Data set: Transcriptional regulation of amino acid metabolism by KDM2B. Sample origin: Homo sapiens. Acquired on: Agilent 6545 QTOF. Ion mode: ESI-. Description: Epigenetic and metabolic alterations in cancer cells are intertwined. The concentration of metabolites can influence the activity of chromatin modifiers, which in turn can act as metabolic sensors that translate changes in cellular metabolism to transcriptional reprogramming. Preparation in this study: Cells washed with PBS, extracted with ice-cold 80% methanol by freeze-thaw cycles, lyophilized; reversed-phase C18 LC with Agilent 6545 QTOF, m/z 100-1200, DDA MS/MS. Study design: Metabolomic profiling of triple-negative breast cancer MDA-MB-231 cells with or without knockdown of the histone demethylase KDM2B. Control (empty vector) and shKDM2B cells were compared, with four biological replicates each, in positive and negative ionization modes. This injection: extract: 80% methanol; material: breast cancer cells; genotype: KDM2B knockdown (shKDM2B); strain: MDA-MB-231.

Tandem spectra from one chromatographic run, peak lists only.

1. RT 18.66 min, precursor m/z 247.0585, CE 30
m/z: 202.017 247.058 174.022 201.022 173.027 218.031 219.026 220.029 184.002 101.021 217.034 87.005 226.992 185.874 130.015 115.019 102.004 103.000 156.012
Abund: 100 98 74 58 44 27 21 14 9 8 8 7 6 5 5 5 5 4 4

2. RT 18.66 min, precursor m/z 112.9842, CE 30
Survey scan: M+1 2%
m/z: 68.994 112.985
Abund: 100 6

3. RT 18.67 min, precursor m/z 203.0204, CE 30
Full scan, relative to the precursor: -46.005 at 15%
m/z: 158.011 157.015 130.017 129.020
Abund: 100 36 20 9

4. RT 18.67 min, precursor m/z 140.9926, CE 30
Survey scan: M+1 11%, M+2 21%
m/z: 96.948 80.108 104.069 52.020
Abund: 100 90 87 80

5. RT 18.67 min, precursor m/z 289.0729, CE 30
m/z: 144.032 130.015 145.029 131.012 143.035 246.063 129.020 245.067 228.990 244.030 248.997 158.047 257.046 243.031 159.045 157.051 258.042 204.988
Abund: 100 58 50 37 24 21 16 14 11 10 9 9 8 8 6 5 5 4

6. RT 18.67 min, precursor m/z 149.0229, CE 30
m/z: 63.208 119.300 87.607 92.927 57.693 120.607 50.111
Abund: 100 93 90 88 87 82 72

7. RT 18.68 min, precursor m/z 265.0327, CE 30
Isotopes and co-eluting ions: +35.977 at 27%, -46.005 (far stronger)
m/z: 219.027 218.032 131.012 133.016 103.000 130.015 175.019 247.022 246.027 220.033 221.030 244.983 216.990 132.019 233.043 235.023 112.984 232.048 174.022 70.996 96.958 68.994
Abund: 100 79 74 70 43 26 25 25 23 22 19 18 17 15 12 11 10 9 8 8 8 7

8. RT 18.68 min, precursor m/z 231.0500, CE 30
m/z: 231.052 86.009 87.005 101.021 100.025 187.871 115.919 200.019 185.874 199.025 210.999 214.035 190.992 116.926 182.986 85.013 213.040 147.005 68.994 184.876 96.122 76.944
Abund: 100 6 6 3 3 3 2 2 1 1 1 1 1 1 1 1 1 1 1 1 1 1

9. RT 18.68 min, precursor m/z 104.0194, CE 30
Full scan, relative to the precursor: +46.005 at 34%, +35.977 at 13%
m/z: 57.167 87.924 65.614 51.061
Abund: 100 96 87 73

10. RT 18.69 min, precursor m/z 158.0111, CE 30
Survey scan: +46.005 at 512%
m/z: 131.012 130.017 158.011 129.020 114.987
Abund: 100 97 21 9 5

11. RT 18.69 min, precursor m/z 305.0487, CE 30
m/z: 174.024 287.039 175.019 288.033 173.027 130.017 145.028 262.038 131.012 244.029 261.043 243.030 286.041 159.045 220.983 259.039 154.992 144.031 129.020 264.992
Abund: 100 49 40 39 36 18 17 16 14 12 11 7 7 7 6 5 5 5 4 4

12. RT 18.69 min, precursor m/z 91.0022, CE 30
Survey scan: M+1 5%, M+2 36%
m/z: 70.906 83.704 55.522
Abund: 100 25 24

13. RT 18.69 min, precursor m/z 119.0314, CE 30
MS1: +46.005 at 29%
m/z: 72.965 99.859 61.929 62.328
Abund: 100 91 82 77

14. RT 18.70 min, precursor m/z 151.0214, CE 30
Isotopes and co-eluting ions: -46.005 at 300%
m/z: 131.012 105.016 130.017 104.020 92.928 131.995 94.925 106.989
Abund: 100 74 26 15 10 7 6 6

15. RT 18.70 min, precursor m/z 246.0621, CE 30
m/z: 246.063 201.022 173.027 218.031 219.030 200.023 217.033 180.988 101.021 172.030 87.005 204.988 115.019 100.025 226.995 224.997 86.008 216.039 130.991 102.004 130.017 176.997
Abund: 100 39 25 20 13 10 9 8 7 6 6 5 4 4 3 3 3 3 2 2 2 2

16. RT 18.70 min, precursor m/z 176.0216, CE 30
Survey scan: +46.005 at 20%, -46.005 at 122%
m/z: 146.961 118.965 92.995 113.001 160.975 147.963 131.014 176.021 130.017
Abund: 100 14 12 10 9 8 7 5 4

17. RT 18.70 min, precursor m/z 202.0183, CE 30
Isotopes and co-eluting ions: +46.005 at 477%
m/z: 157.015 129.020 156.019
Abund: 100 22 10

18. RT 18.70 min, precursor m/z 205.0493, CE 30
m/z: 159.008 158.011 131.012 130.015
Abund: 100 30 26 9

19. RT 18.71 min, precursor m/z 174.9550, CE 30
m/z: 146.959 118.965 160.976 174.955
Abund: 100 11 10 10

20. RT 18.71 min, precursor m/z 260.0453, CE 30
m/z: 130.015 129.020 131.012 217.033 243.031 216.039 218.031 260.046 242.035 128.023
Abund: 100 63 30 29 13 10 10 9 7 5

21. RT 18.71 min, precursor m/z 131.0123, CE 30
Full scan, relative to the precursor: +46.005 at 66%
m/z: 131.012 71.298 97.718 71.866 107.587 117.926
Abund: 100 95 69 44 44 43

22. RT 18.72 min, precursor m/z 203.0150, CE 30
m/z: 158.011 157.015 130.017 129.020
Abund: 100 34 21 8

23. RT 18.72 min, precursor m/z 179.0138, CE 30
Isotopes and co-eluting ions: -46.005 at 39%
m/z: 133.008 132.012 150.953 179.013 103.000 135.024 92.994
Abund: 100 38 15 9 7 7 6

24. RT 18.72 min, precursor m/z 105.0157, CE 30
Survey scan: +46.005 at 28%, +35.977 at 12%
m/z: 71.146 97.721 72.448 84.325
Abund: 100 91 57 55

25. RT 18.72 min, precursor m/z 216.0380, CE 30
m/z: 216.039 171.030 143.035 86.009 199.022 170.034 87.005 85.013 198.027 133.009 176.997
Abund: 100 39 13 12 7 4 4 4 3 2 2

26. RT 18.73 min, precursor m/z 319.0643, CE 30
m/z: 174.024 301.053 302.051 188.039 175.019 131.012 288.032 173.027 287.039 214.994 275.057 189.036 144.031 130.015 300.059 276.055 187.043 244.026 278.989 245.023 145.028 298.992
Abund: 100 67 59 58 56 35 32 31 31 25 22 21 21 21 20 19 19 19 18 16 16 13

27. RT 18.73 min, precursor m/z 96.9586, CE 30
m/z: 96.958 78.957 79.956 71.005
Abund: 100 76 4 4

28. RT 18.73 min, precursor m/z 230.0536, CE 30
m/z: 230.052 185.874 86.008 99.924 87.005 211.871 100.025 213.040 187.871 210.999 190.992 92.995 222.034 130.017
Abund: 100 19 12 7 7 5 4 4 4 3 3 2 2 2

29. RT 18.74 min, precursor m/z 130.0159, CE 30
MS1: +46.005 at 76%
m/z: 130.015 72.616 103.418 65.310 66.021 67.455 67.314 73.037 61.849
Abund: 100 87 61 58 58 58 57 57 57

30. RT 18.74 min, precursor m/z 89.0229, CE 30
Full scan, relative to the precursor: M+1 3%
m/z: 89.022 72.019 68.749 54.159
Abund: 100 27 12 11

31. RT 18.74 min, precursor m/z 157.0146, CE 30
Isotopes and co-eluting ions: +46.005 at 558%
m/z: 130.017 129.020 157.016
Abund: 100 40 9

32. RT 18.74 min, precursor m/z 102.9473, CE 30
m/z: 72.961 64.122 53.658 56.797 59.499
Abund: 100 93 83 80 75

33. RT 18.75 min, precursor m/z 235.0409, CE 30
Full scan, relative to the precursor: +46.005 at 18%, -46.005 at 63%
m/z: 103.000 189.036 218.031 217.033 188.039 159.007 235.041 89.004 174.024 102.004 158.011 214.994 145.028 173.027 105.016 216.039 194.986 104.020 130.994 151.000 58.993 130.017
Abund: 100 98 90 70 38 36 33 27 24 19 17 16 16 13 13 12 12 10 10 9 7 7

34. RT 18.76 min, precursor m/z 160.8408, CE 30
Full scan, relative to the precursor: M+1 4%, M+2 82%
m/z: 160.840 132.980 105.016 104.020 158.936 87.005 131.983 157.939 118.965 86.008 146.959 116.927 130.015 131.012 99.044 142.941 140.996 57.033 120.989 101.023 115.969 109.890
Abund: 100 18 12 6 5 5 5 4 4 3 3 3 3 3 2 2 2 1 1 1 1 1

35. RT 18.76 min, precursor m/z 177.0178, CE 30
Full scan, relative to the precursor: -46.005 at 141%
m/z: 132.012 92.995 131.014 113.001 177.017 75.025 145.028 130.017 147.963 146.961 141.867 103.020 115.019 133.031 144.033 102.004 81.112 156.991 87.005
Abund: 100 63 57 50 35 17 15 14 12 10 10 8 7 7 6 6 6 6 5

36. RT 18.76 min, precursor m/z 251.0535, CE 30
m/z: 233.043 219.027 232.048 238.921 218.031 237.021 175.019 204.020 210.979 105.016 147.007 182.986 231.005 190.992 208.008 233.991 177.024 213.777 117.148 72.966
Abund: 100 76 71 64 41 28 26 21 19 19 18 18 17 16 16 13 12 12 11 11

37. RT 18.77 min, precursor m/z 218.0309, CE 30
m/z: 218.031 173.023 172.027 87.005 145.028 144.031 86.008 200.020 201.016 171.030 143.035
Abund: 100 21 20 7 7 7 3 3 2 2 1

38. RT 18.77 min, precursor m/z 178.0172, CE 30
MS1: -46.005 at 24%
m/z: 132.012 133.008 131.014 92.995 113.001 150.952 178.018 102.004 134.028 141.867 103.000 145.028 147.007 135.024
Abund: 100 78 19 18 17 9 9 7 7 7 7 6 6 4

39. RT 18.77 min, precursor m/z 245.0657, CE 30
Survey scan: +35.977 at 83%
m/z: 245.066 180.988 218.031 204.988 217.036 224.997 200.025 172.030 199.022 142.925 216.039 115.020 87.006 86.009 100.025 101.021 141.928
Abund: 100 44 28 28 24 15 14 13 7 7 7 6 6 5 5 4 4

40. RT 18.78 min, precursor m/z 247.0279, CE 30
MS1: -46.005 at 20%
m/z: 203.015 175.019 202.017 174.024 219.027 218.031 221.026 131.012 220.030 184.001 157.010 231.051 232.049 103.000 217.033 156.012
Abund: 100 86 49 46 18 15 14 9 8 8 6 6 6 5 5 4

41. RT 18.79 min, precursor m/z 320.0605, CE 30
m/z: 175.019 174.022 302.051 188.039 189.036 288.033 131.013 301.056 303.047 276.055 146.959 130.015 245.023 287.040 258.045 71.904 289.033 145.028 277.050 259.039 173.027 144.031
Abund: 100 98 85 65 56 46 45 38 33 32 26 23 21 17 16 15 15 15 15 15 13 13

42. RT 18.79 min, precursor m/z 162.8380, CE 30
m/z: 162.838 118.992 142.991 89.003 131.012 92.995 130.017 144.031 116.944 88.008 145.028 61.009 103.118 96.945
Abund: 100 20 6 6 6 4 4 4 3 3 2 2 1 1

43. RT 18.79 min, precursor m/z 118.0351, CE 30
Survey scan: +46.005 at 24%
m/z: 70.609 97.719 73.028 67.124 59.859 60.137 88.401 60.895 71.597
Abund: 100 63 32 28 26 26 25 25 24

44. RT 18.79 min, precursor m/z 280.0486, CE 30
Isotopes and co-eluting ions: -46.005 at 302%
m/z: 131.012 218.031 130.017 149.024 219.026 148.026 233.043 217.036 133.016 262.039 107.906 145.028 127.096
Abund: 100 75 68 51 47 32 18 17 11 9 8 7 6

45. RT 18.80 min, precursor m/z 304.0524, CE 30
m/z: 174.024 173.027 287.039 286.041 261.043 130.017 145.028 144.031 175.019 131.012 243.030 172.032 258.045 260.046 159.045 242.035 259.039 262.039 129.020 285.048 244.026 181.008
Abund: 100 91 67 48 23 22 21 18 17 16 16 16 12 11 8 8 7 7 7 5 4 4

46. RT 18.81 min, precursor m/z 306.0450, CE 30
m/z: 174.024 175.019 288.034 287.039 289.033 131.012 262.038 130.015 244.029 173.027 263.035 245.023 145.028 261.040 218.031
Abund: 100 98 70 28 26 24 21 16 13 11 10 7 6 5 4

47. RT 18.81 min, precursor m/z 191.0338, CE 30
m/z: 102.947 146.937 87.924 58.993 103.919
Abund: 100 32 6 5 5

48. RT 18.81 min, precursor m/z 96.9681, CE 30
m/z: 78.957 79.956
Abund: 100 9

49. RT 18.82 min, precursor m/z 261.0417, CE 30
m/z: 130.017 131.012 218.031 129.020 217.036 243.031 261.043 244.029
Abund: 100 62 25 25 16 9 9 9

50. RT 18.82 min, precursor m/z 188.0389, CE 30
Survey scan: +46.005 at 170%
m/z: 100.952 141.867 144.942 99.924 58.993 57.997 143.864 131.012 115.919 125.000 116.995 159.007 158.011 60.938
Abund: 100 37 27 18 12 12 11 8 8 7 7 7 7 6

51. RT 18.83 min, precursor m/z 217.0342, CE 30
m/z: 217.033 172.027 144.031 171.030 86.009 87.005 200.020 199.022 143.035 70.986
Abund: 100 29 10 8 8 7 4 3 3 1

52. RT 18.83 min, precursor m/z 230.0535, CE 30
m/z: 87.005 101.021 86.009 115.919 102.004 187.043 100.025 187.871 144.923 214.038 103.000 116.927 215.033 72.965 144.031 200.019 186.934 210.985 201.016 213.040 130.015 67.892
Abund: 100 60 47 30 30 27 27 27 22 17 16 14 12 11 11 10 10 10 10 9 8 8

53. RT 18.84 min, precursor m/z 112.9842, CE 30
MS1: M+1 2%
m/z: 68.994 71.294 112.984 97.718
Abund: 100 6 5 5

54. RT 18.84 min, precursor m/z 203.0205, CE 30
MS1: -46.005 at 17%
m/z: 158.011 157.015 130.017 129.020
Abund: 100 33 19 8

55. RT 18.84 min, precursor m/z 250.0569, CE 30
m/z: 203.015 175.019 219.027 232.048 218.031 233.043 221.027 131.012 204.941 187.871 105.016 174.024 231.052 204.020 119.031 103.000 157.010 189.034 57.006 72.965 176.027
Abund: 100 90 54 37 36 22 19 12 11 11 10 9 7 6 6 6 5 5 5 5 4

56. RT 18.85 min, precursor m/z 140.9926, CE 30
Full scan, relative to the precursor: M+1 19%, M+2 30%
m/z: 70.976 121.085 85.990 137.038
Abund: 100 36 35 34

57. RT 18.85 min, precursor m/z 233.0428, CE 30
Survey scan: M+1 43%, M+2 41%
m/z: 233.043 87.005 102.004 188.039 103.000 101.021 158.011 187.043 201.016 86.008 131.012 215.033 130.015 100.025 216.039 200.019 115.919 144.031 214.035 192.990 157.015
Abund: 100 9 6 5 5 4 3 3 1 1 1 1 1 1 1 1 1 1 1 1 1

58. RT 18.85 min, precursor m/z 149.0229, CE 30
m/z: 52.939 51.381 54.494 82.835 122.436 99.632
Abund: 100 73 72 72 71 62

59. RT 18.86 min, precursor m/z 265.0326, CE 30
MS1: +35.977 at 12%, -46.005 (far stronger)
m/z: 219.026 131.012 133.016 218.032 103.000 247.024 132.019 175.019 130.017 221.030 174.022 246.027 220.033 71.999 233.043 244.983 225.013 234.784
Abund: 100 92 76 66 31 29 29 27 24 21 16 15 13 10 9 9 6 5

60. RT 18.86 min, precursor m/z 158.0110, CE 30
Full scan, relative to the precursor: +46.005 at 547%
m/z: 130.015 131.012 158.011 129.020 114.987
Abund: 100 97 22 12 5

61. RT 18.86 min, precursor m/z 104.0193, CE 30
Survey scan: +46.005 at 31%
m/z: 63.037 62.878 100.760 97.385 69.787
Abund: 100 98 97 95 88

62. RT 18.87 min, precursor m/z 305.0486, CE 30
m/z: 174.024 287.040 175.019 288.034 173.027 130.017 131.012 262.039 286.042 261.044 244.029 243.032 145.028 259.039 129.020
Abund: 100 55 52 43 38 17 15 14 11 10 9 9 7 6 4

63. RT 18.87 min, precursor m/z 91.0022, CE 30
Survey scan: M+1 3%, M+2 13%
m/z: 72.147 89.478 89.136 83.875 51.332
Abund: 100 43 42 39 37
